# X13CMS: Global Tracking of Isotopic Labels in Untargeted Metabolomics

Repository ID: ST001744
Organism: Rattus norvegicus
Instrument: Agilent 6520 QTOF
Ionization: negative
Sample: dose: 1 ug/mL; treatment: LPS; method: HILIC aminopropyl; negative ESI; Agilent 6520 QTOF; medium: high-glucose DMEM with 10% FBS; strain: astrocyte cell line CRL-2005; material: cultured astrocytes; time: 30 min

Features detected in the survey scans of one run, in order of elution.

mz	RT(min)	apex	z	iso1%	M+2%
229.045	33.37	2.6e3	-	-	-
250.029	33.42	2.4e3	-	-	-
184.000	33.47	8.3e3	-	-	-
831.127	33.48	8.6e3	1	40	-
847.100	33.48	3.2e3	-	-	-
169.029	33.50	2.8e3	-	-	-
795.132	33.51	3.4e3	-	-	-
202.017	33.51	2.7e3	-	-	-
208.018	33.54	3.0e3	-	-	-
684.076	33.62	4.7e3	-	-	-
562.029	33.64	3.5e3	-	-	-
236.990	33.69	2.2e3	-	-	-
174.989	33.70	4.6e3	-	-	-
143.028	33.73	2.4e3	-	-	-
143.030	33.86	2.8e3	-	-	-
159.008	33.86	2.7e3	-	-	-
152.001	33.90	3.0e3	-	-	-
114.980	33.95	3.2e3	-	-	-
179.051	34.00	3.0e3	-	-	-
181.007	34.01	2.8e3	-	-	-
143.026	34.11	2.5e3	-	-	-
274.057	34.12	3.3e3	-	-	-
215.030	34.17	2.4e3	-	-	-
247.042	34.19	2.3e3	-	-	-
122.967	34.20	3.6e3	-	-	-
95.980	34.23	6.4e3	-	-	-
260.021	34.23	3.5e3	-	-	-
195.048	34.36	3.7e3	-	-	-
329.108	34.36	3.2e3	-	-	-
351.091	34.36	2.5e3	-	-	-
214.937	34.36	2.2e3	-	-	-
180.950	34.37	7.8e3	-	-	-
539.085	34.39	3.1e3	-	-	-
142.995	34.40	3.9e3	-	-	-
280.035	34.42	8.9e3	-	-	-
548.186	34.44	6.0e3	1	22	-
427.122	34.44	5.7e3	1	23	-
521.074	34.44	3.7e3	1	36	-
194.940	34.44	2.4e3	-	-	-
228.061	34.45	7.6e3	1	13	-
644.172	34.45	6.5e3	1	24	-
144.976	34.45	6.3e3	-	-	-
122.982	34.45	6.0e3	-	-	-
548.184	34.45	5.9e3	-	-	-
365.121	34.45	3.5e3	-	-	-
167.034	34.45	3.0e3	-	-	-
135.030	34.45	2.8e3	-	-	-
324.079	34.45	2.7e3	-	-	-
178.969	34.47	6.1e3	-	-	-
483.089	34.47	4.9e3	-	-	-
169.044	34.47	4.1e3	-	-	-
60.993	34.48	7.6e3	-	-	-
449.103	34.48	4.7e3	-	-	-
266.039	34.48	3.8e3	-	-	-
274.103	34.48	3.1e3	-	-	-
447.124	34.48	2.3e3	-	-	-
196.926	34.50	2.4e3	-	-	-
118.952	34.58	2.5e3	-	-	-
274.098	34.61	2.4e3	-	-	-
133.028	34.61	2.3e3	-	-	-
304.114	34.62	2.7e3	-	-	-
118.049	34.65	5.4e3	-	-	-
154.060	34.69	3.8e3	-	-	-
145.096	34.72	2.6e3	-	-	-
120.013	34.80	2.5e3	-	-	-
179.049	34.86	3.3e3	-	-	-
143.030	34.87	3.1e3	-	-	-
285.097	34.98	3.1e3	-	-	-
204.911	35.06	2.6e3	-	-	-
174.953	35.11	2.8e3	-	-	-
247.041	35.12	2.8e3	-	-	-
215.031	35.15	3.4e3	-	-	-
248.076	35.15	3.1e3	-	-	-
192.955	35.22	2.5e3	-	-	-
181.006	35.26	3.1e3	-	-	-
174.957	35.28	2.8e3	-	-	-
193.052	35.30	4.7e3	-	-	-
150.945	35.30	2.4e3	-	-	-
122.967	35.31	4.2e3	-	-	-
194.928	35.47	3.5e3	-	-	-
166.956	35.51	2.8e3	-	-	-
239.014	35.58	9.8e3	1	13	-
194.904	35.58	3.7e3	-	-	-
261.000	35.58	2.6e3	-	-	-
120.015	35.59	2.6e3	-	-	-
188.937	35.59	2.4e3	-	-	-
182.930	35.59	2.3e3	-	-	-
281.057	35.62	2.3e3	-	-	-
100.985	35.64	8.3e3	-	-	-
164.976	35.64	2.3e3	-	-	-
285.098	35.69	2.8e3	-	-	-
442.107	35.70	3.2e3	-	-	-
285.095	35.76	3.2e3	-	-	-
143.032	35.76	2.7e3	-	-	-
194.904	35.86	4.3e3	-	-	-
143.027	35.86	2.8e3	-	-	-
192.067	35.87	2.7e3	-	-	-
174.953	35.98	3.4e3	-	-	-
176.043	36.01	3.0e3	-	-	-
154.026	36.16	3.1e3	-	-	-
261.109	36.30	4.7e3	-	-	-
194.904	36.33	4.8e3	-	-	-
194.933	36.33	4.1e3	-	-	-
274.058	36.36	2.9e3	-	-	-
328.055	36.37	1.0e4	1	19	-
344.029	36.44	3.3e3	-	-	-
350.037	36.44	2.4e3	-	-	-
143.031	36.45	3.2e3	-	-	-
247.042	36.53	2.9e3	-	-	-
116.960	36.75	7.2e3	-	-	-
232.972	36.78	2.2e3	-	-	-
174.955	36.86	3.8e3	-	-	-
271.084	37.22	2.3e3	-	-	-
356.048	37.28	3.7e3	-	-	-
391.001	37.33	4.0e3	-	-	-
317.022	37.39	3.5e3	-	-	-
296.042	37.42	4.4e3	-	-	-
667.183	37.45	2.9e3	1	53	-
297.037	37.52	3.7e3	-	-	-
247.042	37.69	2.3e3	-	-	-
176.982	37.81	8.7e3	-	-	-
307.078	37.91	3.1e3	-	-	-
194.932	37.97	5.2e3	-	-	-
154.946	38.00	5.9e3	-	-	-
136.988	38.08	2.3e3	-	-	-
232.922	38.14	6.2e3	-	-	-
194.930	38.27	5.0e3	-	-	-
259.126	38.30	4.4e3	-	-	-
247.042	38.36	3.3e3	-	-	-
194.904	38.39	7.8e3	1	22	-
245.111	38.42	6.0e3	-	-	-
548.141	38.44	3.0e3	1	38	-
231.096	38.48	8.4e3	-	-	-
340.056	38.50	7.4e3	-	-	-
174.953	38.50	5.1e3	-	-	-
178.966	38.52	2.6e3	-	-	-
203.065	38.53	3.8e3	-	-	-
158.533	38.55	2.6e3	-	-	-
189.050	38.58	5.1e3	-	-	-
365.135	38.58	2.7e3	-	-	-
272.881	38.61	2.6e3	-	-	-
194.910	38.64	8.6e3	-	-	-
232.972	38.64	2.7e3	-	-	-
134.972	38.70	7.3e3	-	-	-
274.057	38.70	2.3e3	-	-	-
116.927	38.72	5.0e3	-	-	-
233.074	38.77	4.5e3	-	-	-
185.056	38.81	9.7e3	-	-	-
267.089	38.84	4.5e3	-	-	-
285.097	38.86	3.7e3	-	-	-
192.061	38.88	2.7e3	-	-	-
210.027	38.89	7.4e3	-	-	-
507.052	38.92	9.0e3	-	-	-
585.028	38.92	2.7e3	-	-	-
288.974	38.92	2.6e3	-	-	-
188.055	38.94	4.5e3	-	-	-
357.075	38.94	2.3e3	-	-	-
356.073	38.95	5.8e3	-	-	-
429.076	38.95	2.4e3	-	-	-
351.099	38.97	8.1e3	1	20	-
545.157	38.97	5.2e3	1	35	-
689.164	38.97	4.7e3	1	39	-
509.049	38.97	2.2e3	-	-	-
686.197	38.98	2.5e3	1	50	-
373.080	39.00	5.3e3	-	-	-
159.065	39.00	3.8e3	-	-	-
395.063	39.00	2.8e3	-	-	-
508.054	39.02	2.9e3	-	-	-
178.967	39.02	2.2e3	-	-	-
239.058	39.03	6.9e3	-	-	-
685.193	39.03	5.6e3	-	-	-
32.981	39.03	3.7e3	-	-	-
218.065	39.03	3.6e3	-	-	-
431.065	39.03	3.4e3	-	-	-
371.044	39.05	7.1e3	-	-	-
194.904	39.05	5.7e3	-	-	-
229.132	39.05	5.4e3	-	-	-
68.996	39.05	4.7e3	-	-	-
309.108	39.06	6.6e3	-	-	-
174.040	39.08	7.5e3	-	-	-
189.072	39.17	2.9e3	-	-	-
232.976	39.17	2.4e3	-	-	-
300.047	39.19	2.9e3	-	-	-
99.042	39.20	3.9e3	-	-	-
205.038	39.20	2.5e3	-	-	-
194.933	39.23	3.9e3	-	-	-
145.049	39.23	3.0e3	-	-	-
131.034	39.30	8.3e3	-	-	-
238.977	39.30	4.4e3	-	-	-
178.973	39.33	2.4e3	-	-	-
136.988	39.41	2.4e3	-	-	-
194.980	39.52	2.5e3	-	-	-
196.070	39.53	2.8e3	-	-	-
154.947	39.56	4.0e3	-	-	-
99.041	39.59	3.9e3	-	-	-
232.975	39.59	2.5e3	-	-	-
178.969	39.61	2.3e3	-	-	-
229.010	39.67	4.5e3	-	-	-
87.044	39.70	2.3e3	-	-	-
192.978	39.72	2.5e3	-	-	-
254.960	39.78	2.3e3	-	-	-
319.043	39.80	2.4e3	-	-	-
194.939	39.81	3.0e3	-	-	-
289.030	39.83	7.1e3	-	-	-
644.023	39.83	4.8e3	-	-	-
129.019	39.83	2.5e3	-	-	-
650.031	39.84	2.6e3	-	-	-
192.983	39.86	2.8e3	-	-	-
469.040	39.86	2.2e3	-	-	-
463.032	39.89	3.4e3	-	-	-
194.934	39.91	2.7e3	-	-	-
260.024	39.92	3.2e3	-	-	-
198.990	39.94	4.0e3	-	-	-
685.102	39.99	3.0e3	-	-	-
171.063	39.99	2.9e3	-	-	-
191.018	40.00	2.6e3	-	-	-
136.987	40.00	2.5e3	-	-	-
138.970	40.02	9.5e3	-	-	-
71.014	40.02	4.8e3	-	-	-
266.937	40.03	5.1e3	-	-	-
190.018	40.03	4.7e3	-	-	-
112.040	40.03	3.7e3	-	-	-
222.976	40.03	3.2e3	-	-	-
149.008	40.03	3.1e3	-	-	-
305.043	40.03	2.7e3	-	-	-
282.943	40.05	5.4e3	-	-	-
244.992	40.05	2.4e3	-	-	-
210.910	40.06	7.2e3	-	-	-
288.886	40.06	5.9e3	-	-	-
342.910	40.06	4.0e3	-	-	-
232.925	40.06	2.9e3	-	-	-
265.041	40.06	2.2e3	-	-	-
154.962	40.09	9.6e3	-	-	-
208.953	40.09	4.1e3	-	-	-
261.010	40.09	3.6e3	-	-	-
282.017	40.11	8.2e3	-	-	-
545.025	40.14	4.2e3	-	-	-
230.932	40.14	2.4e3	-	-	-
535.032	40.14	2.4e3	-	-	-
587.023	40.16	8.1e3	-	-	-
567.044	40.17	4.7e3	-	-	-
356.987	40.20	8.3e3	-	-	-
643.000	40.20	2.3e3	-	-	-
97.960	40.24	4.9e3	-	-	-
663.008	40.24	4.3e3	1	22	-
232.882	40.25	5.0e3	-	-	-
178.963	40.25	4.9e3	-	-	-
314.876	40.27	4.1e3	-	-	-
684.993	40.27	3.1e3	-	-	-
336.858	40.27	2.8e3	-	-	-
195.926	40.28	4.1e3	-	-	-
134.914	40.30	2.6e3	-	-	-
420.009	40.33	3.3e3	-	-	-
214.931	40.33	2.3e3	-	-	-
238.890	40.34	2.7e3	-	-	-
330.885	40.39	2.6e3	-	-	-
254.905	40.39	2.5e3	-	-	-
138.983	40.41	4.8e3	-	-	-
176.932	40.42	3.8e3	-	-	-
175.937	40.42	2.4e3	-	-	-
334.863	40.42	2.2e3	-	-	-
274.893	40.45	2.9e3	-	-	-
291.018	40.47	3.7e3	-	-	-
270.924	40.49	6.1e3	-	-	-
149.008	40.50	2.5e3	-	-	-
417.069	40.52	5.7e3	1	25	-
60.993	40.52	4.4e3	-	-	-
191.018	40.52	4.0e3	-	-	-
190.017	40.52	3.6e3	-	-	-
292.899	40.52	2.2e3	-	-	-
166.013	40.53	4.5e3	-	-	-
146.021	40.55	3.8e3	-	-	-
292.891	40.55	2.7e3	-	-	-
100.985	40.64	5.5e3	-	-	-
173.956	40.66	5.0e3	-	-	-
61.989	40.67	6.1e3	-	-	-
626.189	40.72	3.5e3	-	-	-
122.967	40.72	2.4e3	-	-	-
56.996	40.75	5.9e3	-	-	-
265.080	40.75	2.9e3	-	-	-
116.959	40.77	5.3e3	-	-	-
179.045	40.80	2.6e3	-	-	-
347.055	40.85	4.5e3	-	-	-
381.040	40.85	3.5e3	-	-	-
334.093	40.85	2.7e3	-	-	-
368.034	40.88	3.3e3	-	-	-
134.972	40.91	6.9e3	-	-	-
338.062	40.91	2.6e3	-	-	-
444.027	40.91	2.5e3	-	-	-
255.111	40.92	5.9e3	-	-	-
285.098	40.95	3.7e3	-	-	-
136.981	40.99	2.5e3	-	-	-
146.018	41.00	2.6e3	-	-	-
234.916	41.05	2.7e3	-	-	-
254.965	41.06	2.3e3	-	-	-
114.999	41.10	2.7e3	-	-	-
272.881	41.11	6.4e3	-	-	-
195.905	41.13	4.2e3	-	-	-
154.946	41.25	6.9e3	-	-	-
121.029	41.25	3.4e3	-	-	-
254.959	41.25	2.4e3	-	-	-
116.928	41.27	6.5e3	-	-	-
232.922	41.31	6.7e3	-	-	-
232.973	41.31	3.2e3	-	-	-
292.891	41.31	2.5e3	-	-	-
310.899	41.33	2.4e3	-	-	-
179.045	41.46	3.1e3	-	-	-
88.988	41.47	6.9e3	-	-	-
190.017	41.47	2.5e3	-	-	-
236.020	41.49	2.5e3	-	-	-
390.866	41.50	2.8e3	-	-	-
137.021	41.52	2.3e3	-	-	-
274.877	41.53	4.7e3	-	-	-
330.896	41.55	5.4e3	-	-	-
352.854	41.55	3.0e3	-	-	-
214.937	41.58	6.1e3	-	-	-
232.905	41.66	5.1e3	-	-	-
178.883	41.67	2.9e3	-	-	-
179.041	41.67	2.3e3	-	-	-
232.904	41.74	4.6e3	-	-	-
336.884	41.74	4.2e3	-	-	-
198.916	41.77	5.3e3	-	-	-
428.853	41.77	2.9e3	-	-	-
532.834	41.77	2.2e3	-	-	-
254.914	41.78	7.8e3	-	-	-
175.946	41.78	4.8e3	-	-	-
98.972	41.78	4.1e3	-	-	-
434.851	41.80	3.4e3	-	-	-
294.903	41.81	2.5e3	-	-	-
112.936	41.83	5.0e3	-	-	-
330.887	41.85	4.9e3	-	-	-
334.876	41.85	3.5e3	-	-	-
236.906	41.85	2.4e3	-	-	-
179.046	41.86	2.5e3	-	-	-
196.925	41.94	6.4e3	-	-	-
291.028	42.00	3.1e3	-	-	-
236.908	42.00	2.2e3	-	-	-
588.069	42.02	2.4e3	-	-	-
352.858	42.06	2.4e3	-	-	-
136.961	42.11	2.8e3	-	-	-
136.988	42.11	2.4e3	-	-	-
274.881	42.13	3.8e3	-	-	-
374.845	42.13	3.1e3	-	-	-
352.853	42.14	2.8e3	-	-	-
179.041	42.14	2.5e3	-	-	-
386.030	42.17	3.9e3	-	-	-
234.912	42.19	1.0e4	-	-	-
408.875	42.19	4.2e3	-	-	-
426.886	42.21	2.4e3	-	-	-
196.913	42.22	5.4e3	-	-	-
390.865	42.22	4.0e3	-	-	-
372.858	42.24	2.8e3	-	-	-
348.909	42.24	2.8e3	-	-	-
179.045	42.24	2.4e3	-	-	-
294.887	42.24	2.2e3	-	-	-
330.897	42.25	8.8e3	-	-	-
136.959	42.28	2.3e3	-	-	-
191.018	42.30	4.8e3	-	-	-
88.988	42.32	6.1e3	-	-	-
190.017	42.32	3.7e3	-	-	-
486.851	42.32	2.4e3	-	-	-
208.934	42.44	2.6e3	-	-	-
112.040	42.55	3.5e3	-	-	-
710.116	42.58	3.0e3	-	-	-
196.919	42.60	3.3e3	-	-	-
731.096	42.64	4.8e3	1	36	-
635.120	42.66	4.0e3	-	-	-
316.057	42.66	3.0e3	-	-	-
306.565	42.66	2.4e3	-	-	-
709.114	42.67	9.4e3	-	-	-
634.123	42.71	7.3e3	-	-	-
649.093	42.71	5.5e3	-	-	-
195.031	42.71	2.4e3	-	-	-
136.980	42.74	2.4e3	-	-	-
614.140	42.82	6.7e3	-	-	-
195.034	42.82	2.3e3	-	-	-
655.102	42.83	3.8e3	-	-	-
272.881	42.85	4.6e3	-	-	-
208.933	42.94	4.2e3	-	-	-
210.926	43.02	2.4e3	-	-	-
196.924	43.03	2.6e3	-	-	-
247.041	43.22	3.7e3	-	-	-
136.983	43.35	2.4e3	-	-	-
362.047	43.63	5.0e3	-	-	-
232.972	43.63	4.6e3	-	-	-
179.047	43.71	2.8e3	-	-	-
272.881	43.72	3.0e3	-	-	-
254.956	43.86	2.3e3	-	-	-
136.988	43.96	2.4e3	-	-	-
145.010	43.99	2.2e3	-	-	-
234.920	44.00	3.0e3	-	-	-
254.958	44.10	2.4e3	-	-	-
285.099	44.25	3.2e3	-	-	-
179.050	44.35	3.0e3	-	-	-
232.973	44.43	4.7e3	-	-	-
261.068	44.49	2.7e3	-	-	-
194.927	44.79	4.5e3	-	-	-
179.050	44.83	2.7e3	-	-	-
